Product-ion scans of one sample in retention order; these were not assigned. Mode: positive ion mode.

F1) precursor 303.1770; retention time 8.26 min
[91.053,12]
[122.062,6]
[150.056,10]
[171.125,5]
[172.023,9]
[176.059,100]
[177.070,5]
[177.099,5]
[189.069,31]
[190.070,17]
[203.073,7]
[203.088,10]
[212.234,6]
[212.247,12]
[231.110,5]

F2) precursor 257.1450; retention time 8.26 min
[77.041,22]
[79.065,13]
[81.069,31]
[83.088,21]
[91.052,29]
[95.087,13]
[105.034,13]
[105.039,14]
[105.074,18]
[107.085,27]
[107.091,12]
[111.080,20]
[115.055,12]
[119.084,12]
[120.095,15]
[121.105,12]
[123.078,24]
[123.121,52]
[129.068,13]
[130.077,13]
[137.096,16]
[137.132,81]
[145.106,13]
[147.122,35]
[149.099,13]
[155.068,35]
[160.064,15]
[165.130,100]
[172.076,15]
[173.102,12]
[174.062,14]
[175.082,13]
[175.092,33]
[200.149,12]
[205.201,18]
[224.144,12]

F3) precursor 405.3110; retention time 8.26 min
[107.085,4]
[135.060,3]
[137.139,4]
[147.114,4]
[148.129,3]
[163.113,47]
[163.126,7]
[189.047,5]
[189.059,3]
[189.127,4]
[190.010,3]
[191.106,56]
[205.126,8]
[207.138,8]
[209.162,3]
[213.082,3]
[219.104,12]
[219.113,11]
[223.129,22]
[223.141,16]
[233.115,3]
[237.146,6]
[237.154,4]
[251.129,100]
[253.094,3]
[255.158,33]
[255.173,14]
[265.145,10]
[277.056,3]
[277.152,5]
[283.152,8]
[307.985,3]
[323.275,10]
[359.227,3]
[361.279,6]
[388.203,3]

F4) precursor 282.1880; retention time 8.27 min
[81.073,7]
[93.058,6]
[109.069,8]
[109.109,9]
[119.090,14]
[121.060,10]
[121.067,9]
[134.102,17]
[135.085,13]
[135.116,20]
[137.099,10]
[140.989,8]
[145.103,31]
[155.059,8]
[162.049,6]
[163.112,100]
[163.121,33]
[167.117,15]
[169.025,8]
[172.105,7]
[172.118,6]
[191.109,17]
[194.978,7]
[199.137,15]
[210.130,13]
[211.144,17]
[212.144,8]
[219.133,9]
[221.133,7]
[224.139,13]
[239.082,7]
[239.161,11]
[240.179,20]
[252.174,9]
[264.174,21]
[266.193,9]

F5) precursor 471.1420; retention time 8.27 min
[128.074,8]
[144.827,11]
[147.081,9]
[149.022,67]
[149.032,11]
[151.086,12]
[152.100,7]
[175.082,10]
[188.976,12]
[189.055,58]
[189.065,27]
[190.061,7]
[207.066,25]
[207.075,29]
[208.070,7]
[215.052,11]
[247.096,19]
[263.093,8]
[265.109,30]
[265.201,9]
[297.045,100]
[297.159,8]
[298.046,13]
[329.214,7]
[355.083,87]
[356.090,13]
[363.258,9]
[372.292,8]
[374.208,9]
[389.220,9]
[392.303,9]
[399.228,7]
[408.124,7]
[413.124,10]
[425.278,8]
[431.210,8]

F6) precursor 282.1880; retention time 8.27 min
[79.059,14]
[93.069,10]
[105.069,22]
[107.087,41]
[117.078,7]
[121.067,21]
[121.097,8]
[121.109,9]
[127.059,11]
[128.146,7]
[135.084,17]
[135.120,12]
[156.011,13]
[158.108,11]
[163.113,100]
[167.090,7]
[173.125,9]
[175.063,9]
[181.097,7]
[184.117,7]
[185.119,9]
[197.122,11]
[222.124,12]
[224.072,8]
[224.140,10]
[225.155,10]
[238.150,10]
[239.165,47]
[252.197,15]
[256.142,10]
[264.168,9]
[265.074,8]
[266.189,14]
[267.043,7]
[267.219,20]
[282.188,15]

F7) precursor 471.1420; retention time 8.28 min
[100.119,8]
[133.108,5]
[143.031,9]
[149.026,72]
[169.092,6]
[171.104,8]
[178.088,12]
[187.108,5]
[189.053,11]
[189.060,28]
[189.137,9]
[196.061,6]
[198.088,7]
[204.102,9]
[207.067,52]
[208.070,6]
[235.118,8]
[247.098,23]
[248.117,6]
[265.105,9]
[266.108,6]
[297.040,100]
[298.061,7]
[323.140,6]
[330.195,7]
[336.129,6]
[338.072,8]
[355.083,47]
[356.087,26]
[362.272,9]
[392.081,5]
[413.038,6]
[413.129,26]
[413.249,6]
[431.180,5]
[441.180,7]

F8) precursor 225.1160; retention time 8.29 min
[67.056,6]
[79.050,5]
[88.950,7]
[91.057,8]
[93.077,5]
[94.027,11]
[94.977,5]
[95.083,7]
[96.997,4]
[98.968,13]
[101.945,6]
[101.955,9]
[105.073,7]
[107.086,8]
[109.105,17]
[112.089,5]
[113.054,5]
[118.064,7]
[119.081,12]
[119.089,21]
[120.086,5]
[123.086,6]
[123.117,5]
[129.074,6]
[137.095,14]
[137.133,23]
[141.076,7]
[145.104,9]
[148.024,100]
[152.067,7]
[165.119,5]
[165.138,5]
[182.111,6]
[195.080,5]
[197.137,5]
[211.136,8]

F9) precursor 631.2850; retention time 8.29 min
[168.145,25]
[193.204,23]
[207.048,32]
[207.062,19]
[207.073,23]
[242.062,23]
[265.107,100]
[267.145,21]
[269.089,19]
[302.131,22]
[305.070,19]
[311.225,22]
[326.226,25]
[336.092,23]
[353.219,23]
[359.092,24]
[364.142,21]
[402.128,26]
[403.244,20]
[411.504,32]
[414.287,48]
[432.216,32]
[438.485,20]
[443.130,20]
[459.199,20]
[475.108,43]
[487.276,27]
[487.303,32]
[551.378,23]
[563.354,29]
[590.103,23]
[592.211,21]
[613.298,21]
[618.387,32]

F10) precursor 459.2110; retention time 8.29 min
[99.044,28]
[113.056,15]
[124.087,52]
[132.082,19]
[145.028,16]
[165.095,20]
[251.137,16]
[260.184,23]
[262.190,18]
[271.125,18]
[280.174,27]
[314.205,25]
[315.127,25]
[333.134,32]
[335.193,16]
[336.192,16]
[337.111,27]
[338.132,19]
[339.187,25]
[343.228,22]
[360.209,21]
[361.203,16]
[364.265,16]
[365.128,49]
[368.219,22]
[377.137,27]
[378.147,55]
[378.237,19]
[397.265,16]
[400.214,17]
[419.196,16]
[420.201,16]
[422.201,16]
[441.337,19]
[444.938,24]
[459.218,100]

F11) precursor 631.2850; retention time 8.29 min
[131.073,12]
[147.007,11]
[149.025,46]
[160.073,11]
[204.182,13]
[207.070,100]
[235.096,14]
[265.100,35]
[265.118,30]
[267.118,15]
[267.131,14]
[282.198,13]
[311.211,16]
[342.145,14]
[364.165,16]
[395.147,18]
[430.197,12]
[453.115,18]
[481.763,12]
[483.287,17]
[528.311,16]
[538.094,16]
[556.270,13]
[588.180,16]
[591.190,12]
[591.897,14]
[594.132,13]
[595.293,23]
[601.730,14]
[601.813,16]
[613.285,12]
[614.302,15]
[617.460,11]
[631.278,94]

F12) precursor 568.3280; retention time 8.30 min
[105.071,62]
[129.061,27]
[131.084,31]
[133.081,31]
[133.087,23]
[133.108,49]
[177.117,55]
[181.126,23]
[186.063,22]
[198.139,48]
[207.065,39]
[207.073,74]
[226.133,28]
[248.038,32]
[251.137,27]
[262.104,23]
[269.157,100]
[337.106,24]
[352.158,32]
[360.220,22]
[389.203,73]
[402.240,22]
[410.131,44]
[413.125,77]
[454.120,45]
[462.062,25]
[471.462,25]
[492.196,26]
[501.702,31]
[505.290,22]
[522.144,24]
[523.320,46]
[525.383,34]
[551.286,34]
[551.311,25]
[551.348,40]

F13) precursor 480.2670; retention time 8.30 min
[89.063,22]
[89.070,27]
[105.073,45]
[105.080,25]
[121.064,100]
[121.072,41]
[131.092,26]
[133.088,71]
[153.090,22]
[178.054,21]
[179.080,25]
[191.109,39]
[194.119,30]
[209.082,26]
[229.050,41]
[240.174,21]
[263.122,26]
[290.109,23]
[293.156,26]
[310.968,25]
[322.127,25]
[324.078,30]
[359.200,27]
[369.150,20]
[380.260,28]
[399.111,33]
[399.160,27]
[418.377,39]
[421.259,37]
[421.296,24]
[426.237,21]
[431.283,44]
[439.203,65]
[440.202,48]
[449.273,21]
[461.846,22]

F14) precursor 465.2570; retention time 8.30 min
[110.095,43]
[111.007,62]
[147.082,65]
[151.157,92]
[162.027,51]
[163.087,86]
[207.064,51]
[207.072,49]
[217.059,77]
[223.085,55]
[236.136,45]
[237.193,45]
[241.050,54]
[247.091,48]
[257.153,72]
[261.261,74]
[282.253,86]
[291.144,65]
[293.201,43]
[294.194,45]
[321.259,65]
[338.104,65]
[347.271,100]
[351.181,57]
[379.183,88]
[389.228,45]
[393.199,51]
[404.208,46]
[407.284,45]
[424.235,55]
[430.193,80]
[430.380,55]
[437.281,63]
[438.249,48]
[449.208,60]
[456.237,52]

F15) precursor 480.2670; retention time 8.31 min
[89.063,100]
[93.076,12]
[105.069,72]
[105.077,22]
[120.086,16]
[121.068,91]
[133.086,51]
[133.099,29]
[145.103,15]
[149.022,27]
[163.115,14]
[165.084,20]
[165.094,28]
[169.098,13]
[191.114,15]
[193.239,15]
[194.115,14]
[199.984,16]
[209.117,17]
[260.979,13]
[290.922,15]
[323.032,13]
[330.654,20]
[372.218,15]
[373.053,18]
[398.114,18]
[398.223,16]
[399.823,21]
[411.201,13]
[411.297,20]
[428.453,15]
[439.293,16]
[440.197,18]
[444.356,15]
[463.263,17]
[464.108,15]

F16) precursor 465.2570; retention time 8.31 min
[109.095,29]
[115.061,25]
[123.085,41]
[133.109,39]
[149.013,52]
[159.129,26]
[162.970,22]
[165.104,38]
[180.124,24]
[221.133,26]
[222.230,25]
[241.065,26]
[252.170,25]
[255.139,25]
[275.226,25]
[282.245,100]
[292.233,26]
[301.190,32]
[303.171,29]
[307.255,32]
[336.240,36]
[348.302,22]
[352.135,29]
[361.218,25]
[364.190,28]
[365.142,22]
[378.178,36]
[388.160,23]
[424.198,32]
[424.248,23]
[424.280,34]
[434.287,22]
[437.236,62]
[438.143,35]
[447.269,57]
[447.304,32]

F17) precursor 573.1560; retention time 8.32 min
[100.117,23]
[112.119,23]
[121.035,20]
[153.098,16]
[171.013,12]
[208.073,17]
[229.040,27]
[229.051,100]
[237.148,20]
[258.119,13]
[269.044,13]
[296.125,12]
[333.152,23]
[335.216,13]
[346.709,15]
[377.111,15]
[379.176,13]
[381.190,20]
[385.164,18]
[387.686,12]
[395.088,12]
[396.086,13]
[399.217,22]
[415.194,12]
[475.274,12]
[491.145,17]
[491.339,12]
[510.252,17]
[515.365,14]
[526.687,25]
[528.255,16]
[548.310,13]
[555.262,13]
[555.307,13]
[555.359,13]

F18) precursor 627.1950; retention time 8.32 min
[111.048,9]
[129.050,15]
[129.057,12]
[149.026,18]
[157.052,100]
[171.049,12]
[189.053,32]
[207.065,28]
[215.094,51]
[216.097,12]
[247.097,24]
[265.097,17]
[265.109,11]
[277.072,26]
[278.072,10]
[283.159,10]
[321.149,10]
[327.197,12]
[335.107,15]
[335.121,10]
[339.089,34]
[355.078,15]
[380.158,12]
[395.114,33]
[413.116,23]
[413.130,18]
[453.144,27]
[453.160,22]
[456.115,12]
[507.769,11]
[541.172,36]
[541.192,15]
[542.170,9]
[569.166,45]
[570.168,16]
[570.197,11]

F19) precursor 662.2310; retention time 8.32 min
[129.058,2]
[149.024,3]
[207.054,2]
[207.064,9]
[215.093,36]
[247.098,6]
[265.108,100]
[266.111,5]
[311.137,3]
[355.075,2]
[355.093,5]
[413.130,11]
[414.134,5]
[421.151,4]
[421.169,3]
[453.151,4]
[471.166,95]
[472.166,11]
[541.174,6]
[542.177,2]
[569.165,9]
[627.150,2]
[627.208,39]
[628.211,14]

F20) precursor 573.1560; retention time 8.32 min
[100.115,24]
[133.087,13]
[135.063,40]
[196.145,11]
[207.068,63]
[229.044,100]
[229.056,54]
[230.059,14]
[247.133,11]
[250.209,34]
[255.187,11]
[263.150,15]
[265.108,46]
[279.203,28]
[301.134,12]
[308.103,24]
[319.169,22]
[324.280,14]
[333.198,14]
[347.233,19]
[368.116,15]
[390.283,21]
[393.202,16]
[410.332,12]
[413.234,14]
[418.203,12]
[425.280,12]
[429.148,15]
[447.952,13]
[475.278,13]
[510.899,15]
[513.285,14]
[515.145,17]
[524.245,20]
[533.245,25]
[555.232,23]

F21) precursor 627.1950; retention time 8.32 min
[129.052,15]
[129.058,33]
[149.028,10]
[157.050,82]
[157.060,14]
[158.056,14]
[169.086,8]
[171.046,14]
[189.055,11]
[189.064,20]
[207.066,24]
[210.125,11]
[215.093,100]
[247.097,68]
[247.106,22]
[248.105,10]
[277.073,9]
[335.113,12]
[336.126,9]
[355.079,22]
[395.111,22]
[395.126,9]
[413.126,44]
[421.150,11]
[453.157,39]
[453.169,16]
[454.152,10]
[527.186,10]
[541.161,30]
[541.184,10]
[542.170,18]
[569.164,67]
[569.188,17]
[570.175,12]
[608.949,8]
[627.196,52]

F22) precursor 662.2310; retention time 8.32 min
[207.065,6]
[215.084,10]
[215.093,31]
[247.093,2]
[247.105,2]
[265.107,100]
[266.106,5]
[303.148,2]
[335.116,3]
[355.078,4]
[356.089,2]
[413.125,9]
[414.124,3]
[421.135,2]
[421.156,8]
[453.167,4]
[454.159,3]
[471.166,95]
[472.154,5]
[472.173,20]
[541.182,5]
[542.178,3]
[544.744,2]
[566.332,2]
[569.167,5]
[627.210,20]
[627.229,8]
[628.208,11]
[628.224,4]
[662.224,3]

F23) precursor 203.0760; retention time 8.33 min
[79.059,6]
[90.060,3]
[91.052,10]
[91.057,8]
[105.074,8]
[115.054,4]
[116.063,3]
[116.072,5]
[117.068,7]
[127.056,3]
[128.059,5]
[129.075,9]
[130.079,9]
[131.086,100]
[133.104,8]
[141.072,3]
[142.077,9]
[144.064,5]
[145.065,9]
[145.100,3]
[147.073,4]
[147.116,9]
[147.124,7]
[148.090,3]
[155.088,3]
[160.097,4]
[160.114,3]
[161.051,4]
[162.095,6]
[162.105,3]
[163.057,3]
[173.103,12]
[177.074,5]
[188.147,5]
[189.081,3]
[203.077,5]

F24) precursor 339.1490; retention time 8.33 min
[91.056,93]
[99.080,26]
[105.073,21]
[107.083,49]
[112.110,54]
[121.032,21]
[128.072,76]
[139.085,22]
[139.993,25]
[152.069,37]
[152.078,46]
[156.093,21]
[160.129,100]
[168.093,56]
[170.098,21]
[193.127,21]
[201.112,22]
[206.095,38]
[209.118,47]
[211.208,26]
[214.001,25]
[218.204,34]
[225.082,40]
[239.000,20]
[252.164,30]
[252.181,42]
[253.135,25]
[256.993,24]
[259.136,27]
[265.221,20]
[267.176,21]
[267.225,25]
[269.193,22]
[295.069,23]
[321.258,22]
[335.211,20]

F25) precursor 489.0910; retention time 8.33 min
[149.025,68]
[160.030,2]
[160.079,3]
[161.031,25]
[162.036,6]
[177.025,7]
[187.026,3]
[187.037,13]
[192.049,23]
[193.056,3]
[206.060,3]
[207.066,100]
[208.066,6]
[208.077,3]
[217.040,2]
[218.001,3]
[233.021,25]
[234.023,6]
[234.038,3]
[235.039,5]
[251.032,7]
[265.041,4]
[265.056,2]
[472.280,2]

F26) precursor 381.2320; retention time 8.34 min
[99.082,3]
[119.091,5]
[121.064,3]
[125.944,2]
[131.079,3]
[133.098,5]
[135.116,3]
[143.086,3]
[150.101,2]
[154.127,2]
[158.100,3]
[162.140,3]
[165.088,2]
[171.063,100]
[171.074,18]
[172.069,7]
[173.081,10]
[176.147,2]
[179.152,4]
[183.121,2]
[193.111,2]
[238.101,3]
[240.174,3]
[249.148,3]
[261.157,2]
[283.104,3]
[291.838,7]
[300.125,2]
[304.271,2]
[324.236,4]
[326.057,3]
[335.262,4]
[341.207,3]
[364.294,3]

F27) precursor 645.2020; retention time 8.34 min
[157.047,5]
[157.054,4]
[189.052,2]
[189.061,4]
[207.064,10]
[208.069,5]
[215.092,23]
[216.100,2]
[247.099,12]
[265.107,100]
[266.114,5]
[277.075,4]
[335.115,3]
[339.083,2]
[355.080,8]
[395.118,3]
[413.123,14]
[413.147,2]
[421.151,4]
[471.167,23]
[472.171,6]
[472.184,2]
[541.164,4]
[569.172,4]
[615.818,3]
[627.205,7]
[628.209,7]

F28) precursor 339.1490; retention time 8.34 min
[99.037,25]
[107.086,23]
[109.105,32]
[109.112,36]
[119.094,47]
[133.100,21]
[134.099,21]
[144.981,22]
[147.089,39]
[152.074,100]
[161.039,25]
[167.069,45]
[174.132,27]
[175.023,31]
[176.132,27]
[183.063,21]
[183.177,27]
[191.112,28]
[199.056,29]
[199.143,23]
[200.207,33]
[204.086,34]
[204.096,22]
[211.030,36]
[215.049,22]
[227.112,63]
[227.186,23]
[241.199,26]
[242.193,26]
[243.175,29]
[253.061,31]
[257.219,37]
[275.080,26]
[294.251,33]
[310.140,46]
[322.039,25]

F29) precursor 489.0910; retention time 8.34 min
[149.024,81]
[150.031,7]
[160.029,3]
[161.023,5]
[161.031,20]
[162.036,13]
[177.025,7]
[187.031,12]
[192.048,32]
[193.048,2]
[193.059,5]
[206.064,3]
[207.065,100]
[207.080,17]
[208.073,8]
[217.998,2]
[233.021,29]
[234.027,4]
[235.037,4]
[251.030,9]
[251.044,2]
[252.038,4]
[265.042,3]
[265.053,5]
[317.134,2]
[413.127,2]

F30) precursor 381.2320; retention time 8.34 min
[109.102,3]
[117.070,2]
[124.120,3]
[137.092,6]
[145.102,3]
[159.117,3]
[166.055,4]
[171.063,100]
[172.065,4]
[173.080,11]
[179.114,11]
[187.113,4]
[206.099,4]
[208.056,2]
[231.156,4]
[233.153,2]
[242.930,3]
[255.138,4]
[255.151,5]
[255.211,3]
[270.069,4]
[270.109,2]
[275.114,3]
[279.085,6]
[279.175,4]
[295.132,2]
[322.204,3]
[329.108,3]
[331.803,2]
[337.138,2]
[339.163,2]
[340.130,2]
[340.180,2]
[346.320,3]
[363.099,4]
[365.222,3]

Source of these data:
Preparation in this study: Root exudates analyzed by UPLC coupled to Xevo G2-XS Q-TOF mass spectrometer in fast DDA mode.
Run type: pooled QC
Study: CoverCrop RootExudates LCMS/MS DDA
Keywords: cover crops
